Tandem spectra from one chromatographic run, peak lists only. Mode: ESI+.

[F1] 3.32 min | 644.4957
81.035:4 83.050:6 85.029:5 85.104:8 86.098:49 87.045:9 89.062:43 97.100:4 98.986:7 104.111:5 110.072:7 123.082:5 124.999:15 133.088:28 141.103:6 177.115:19 184.075:100 185.079:8 194.833:4 459.277:11 641.427:5 644.489:32

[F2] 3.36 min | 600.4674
81.045:9 84.082:11 85.104:25 86.099:15 87.102:10 89.062:100 90.063:15 98.986:18 125.002:13 133.086:29 134.090:9 143.122:9 155.011:13 177.115:24 184.076:67 221.141:9 341.308:48 342.314:15 415.253:33 517.357:9 583.458:9 600.467:49

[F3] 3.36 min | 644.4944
81.072:12 86.098:46 87.045:11 89.061:38 100.077:4 104.100:4 111.087:4 125.002:31 133.087:24 162.097:4 177.114:7 184.075:100 185.081:8 185.173:4 228.046:4 243.291:4 455.333:6 459.292:4 478.333:5 561.387:4 641.390:4 644.502:23

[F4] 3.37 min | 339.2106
79.055:13 81.071:13 85.102:6 104.111:6 105.074:11 109.101:10 123.081:5 132.083:7 137.132:7 144.089:7 148.126:5 151.054:6 177.029:6 191.016:7 200.858:6 227.084:100 233.087:5 252.983:5 283.150:78 320.220:5 337.274:5 339.214:5

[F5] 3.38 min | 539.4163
80.054:9 81.072:23 85.030:11 86.099:84 87.046:13 89.061:100 90.063:7 91.058:13 95.088:22 98.986:12 104.109:23 109.104:11 111.082:9 118.086:8 119.087:9 121.105:8 123.081:13 125.001:40 184.076:54 217.158:13 233.195:24 371.230:23

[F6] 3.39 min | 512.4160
85.032:6 89.062:100 98.987:7 107.072:10 109.093:6 130.020:7 133.088:70 158.093:8 177.114:21 184.072:10 221.143:12 233.089:9 269.169:7 283.191:6 314.990:7 327.201:59 328.210:12 432.807:6 433.100:7 495.392:21 496.406:6 512.417:52

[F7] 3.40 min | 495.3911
75.046:15 84.083:15 86.096:56 87.040:13 89.062:23 94.079:17 105.073:15 105.115:13 121.068:16 123.082:23 125.003:56 125.053:25 148.113:12 162.109:15 177.009:25 184.074:100 258.119:14 283.022:15 327.206:35 355.317:25 441.309:14 443.024:13

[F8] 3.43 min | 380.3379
84.083:8 89.061:4 93.071:14 95.054:13 98.981:8 105.073:8 125.000:8 167.088:5 172.954:8 184.076:17 195.124:100 201.055:9 219.035:8 264.024:13 264.261:4 290.215:7 301.283:8 317.179:9 347.295:8 363.315:7 378.231:12

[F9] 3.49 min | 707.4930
81.037:4 81.071:3 86.098:36 104.108:2 107.087:2 120.081:2 125.002:22 155.015:2 184.075:100 185.078:9 341.297:2 503.369:3 704.451:5 705.448:4 707.492:82

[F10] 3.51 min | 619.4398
81.067:2 86.098:23 95.088:1 98.987:5 99.047:2 104.110:3 116.996:1 125.001:19 184.075:54 185.080:3 186.080:1 259.204:1 437.247:2 478.388:1 479.331:3 619.440:100

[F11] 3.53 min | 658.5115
81.036:3 84.043:4 85.100:4 86.099:26 87.045:4 89.062:66 104.110:5 107.055:4 109.103:7 110.076:4 125.001:18 131.075:4 133.087:30 149.099:5 177.115:7 184.075:100 341.306:5 459.276:5 481.265:6 521.378:6 575.406:4 658.509:15

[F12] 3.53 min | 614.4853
83.087:9 84.082:12 85.030:16 86.099:14 89.062:100 91.054:5 125.001:18 133.088:38 134.091:6 135.067:4 157.097:6 177.112:26 184.076:47 221.137:5 222.129:5 281.893:4 342.313:5 371.224:10 415.255:23 416.253:7 426.325:7 614.483:45

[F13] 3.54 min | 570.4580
85.031:9 89.062:100 95.090:11 105.072:8 110.070:7 118.996:4 120.084:7 121.102:4 125.002:6 133.087:34 134.092:4 144.082:5 159.070:5 177.113:21 184.075:32 250.262:4 283.175:7 311.317:6 371.228:34 426.332:8 487.365:11 570.457:26

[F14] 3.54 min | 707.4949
79.056:2 81.072:2 84.084:3 86.060:2 86.099:19 91.056:2 95.088:5 125.002:26 184.075:100 185.078:10 341.303:2 704.453:4 707.492:42

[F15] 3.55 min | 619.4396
81.073:2 86.098:9 89.061:2 98.985:2 104.111:1 109.067:2 125.002:10 155.015:2 158.096:1 168.074:1 184.075:30 185.080:3 209.096:1 248.215:1 264.269:1 269.105:1 282.165:1 341.307:3 437.232:2 477.365:3 617.347:1 619.439:100

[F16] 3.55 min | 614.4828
85.103:36 86.100:19 88.040:7 89.061:100 95.050:9 111.048:10 123.083:7 124.999:8 133.088:36 134.098:9 148.134:7 164.023:8 176.088:8 177.114:23 184.075:70 252.988:7 310.312:8 371.229:12 415.252:28 437.245:11 531.390:20 614.483:77

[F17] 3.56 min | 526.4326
84.046:6 86.098:18 87.048:7 89.062:100 104.108:17 107.072:10 125.003:26 129.075:9 130.090:6 133.088:29 134.089:14 163.078:6 177.116:16 184.074:51 185.080:10 283.179:6 327.201:53 328.207:21 341.303:12 509.409:9 524.367:12 526.431:42

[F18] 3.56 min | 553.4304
81.073:22 85.028:26 86.098:76 87.045:20 89.062:100 97.076:14 98.062:21 98.987:12 120.085:21 121.102:14 122.060:14 125.001:31 133.087:58 136.085:15 142.023:17 159.066:19 173.091:16 177.119:14 184.074:37 226.126:15 371.232:99 372.230:20

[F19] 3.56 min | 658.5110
79.057:7 81.072:5 85.034:2 86.098:14 89.062:25 93.077:4 120.078:2 125.001:20 133.087:3 169.090:2 180.182:3 184.075:100 185.079:3 193.145:2 216.133:2 234.948:3 341.306:3 473.327:3 519.375:2 521.381:4 541.092:3 658.516:5

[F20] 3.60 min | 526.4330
76.072:10 84.082:11 86.098:33 87.048:10 88.042:9 89.062:100 90.061:8 93.072:17 98.985:10 104.107:41 109.072:8 125.004:72 133.088:40 177.114:9 184.076:67 185.078:12 327.204:67 349.183:11 385.275:13 509.410:12 524.390:14 526.438:48

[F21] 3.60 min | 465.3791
81.040:16 81.072:10 89.063:35 98.063:11 98.984:10 103.055:10 107.055:12 119.085:19 123.121:11 133.091:23 155.071:9 155.988:11 180.957:11 192.107:10 239.067:19 251.139:15 278.260:9 283.179:100 294.330:12 327.292:12 331.265:11 439.809:11

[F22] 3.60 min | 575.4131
81.077:2 84.077:2 85.031:2 86.098:12 95.060:3 98.988:4 100.075:2 125.002:9 129.104:2 136.931:2 139.150:2 154.060:3 160.136:2 162.027:2 184.077:16 184.103:2 248.109:2 254.924:3 394.212:2 500.457:2 573.340:2 575.415:100

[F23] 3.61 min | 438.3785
89.061:100 97.047:14 110.060:14 123.055:23 133.087:45 134.092:15 148.122:17 151.096:17 154.124:27 157.991:20 172.962:15 184.077:25 195.125:14 199.022:14 217.182:19 237.100:15 239.150:99 240.146:20 369.218:14 373.252:29 400.476:17 418.197:13

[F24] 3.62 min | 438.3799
81.061:18 81.074:14 86.098:20 89.046:16 89.063:60 100.994:18 104.103:20 125.003:48 133.088:45 140.988:18 142.080:15 154.944:15 175.013:17 177.116:40 179.111:19 239.151:100 241.165:24 249.099:20 317.725:27 339.305:21 388.214:14 421.354:32

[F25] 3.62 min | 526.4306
86.099:38 89.062:62 90.065:26 98.983:15 104.110:61 111.119:10 116.997:9 120.036:9 124.999:39 133.086:27 140.075:9 145.103:9 151.110:10 163.115:9 184.076:100 185.077:15 258.114:12 327.204:32 341.302:20 385.276:12 524.385:22 526.432:33

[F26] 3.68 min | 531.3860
79.059:4 83.088:4 85.101:5 87.104:4 88.040:8 93.062:4 95.049:4 117.075:7 125.005:5 143.125:5 147.083:5 158.058:4 181.099:4 184.076:11 247.039:6 286.160:3 315.196:4 401.212:3 411.031:7 528.416:4 529.346:4 531.387:100

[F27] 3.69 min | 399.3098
89.064:13 95.050:7 107.088:9 109.070:7 114.029:13 125.005:16 125.052:3 133.062:7 135.967:11 143.013:15 184.077:10 219.133:7 285.169:9 290.257:7 320.171:8 399.309:100

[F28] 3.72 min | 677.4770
81.072:4 86.064:2 86.098:18 97.066:3 98.987:4 104.107:2 125.001:33 129.107:2 184.075:100 185.073:3 677.479:68

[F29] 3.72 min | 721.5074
81.035:5 83.051:2 86.098:23 87.102:5 89.062:3 91.056:4 101.074:2 107.088:2 109.072:3 111.047:4 118.090:3 123.083:5 125.001:17 184.075:100 187.135:3 265.255:2 283.023:3 361.279:2 425.323:3 578.520:4 719.456:4 721.511:77

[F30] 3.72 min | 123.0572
78.035:13 79.065:5 80.051:81 96.047:11 123.059:100

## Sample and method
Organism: Mus musculus
MS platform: maXis
Preparation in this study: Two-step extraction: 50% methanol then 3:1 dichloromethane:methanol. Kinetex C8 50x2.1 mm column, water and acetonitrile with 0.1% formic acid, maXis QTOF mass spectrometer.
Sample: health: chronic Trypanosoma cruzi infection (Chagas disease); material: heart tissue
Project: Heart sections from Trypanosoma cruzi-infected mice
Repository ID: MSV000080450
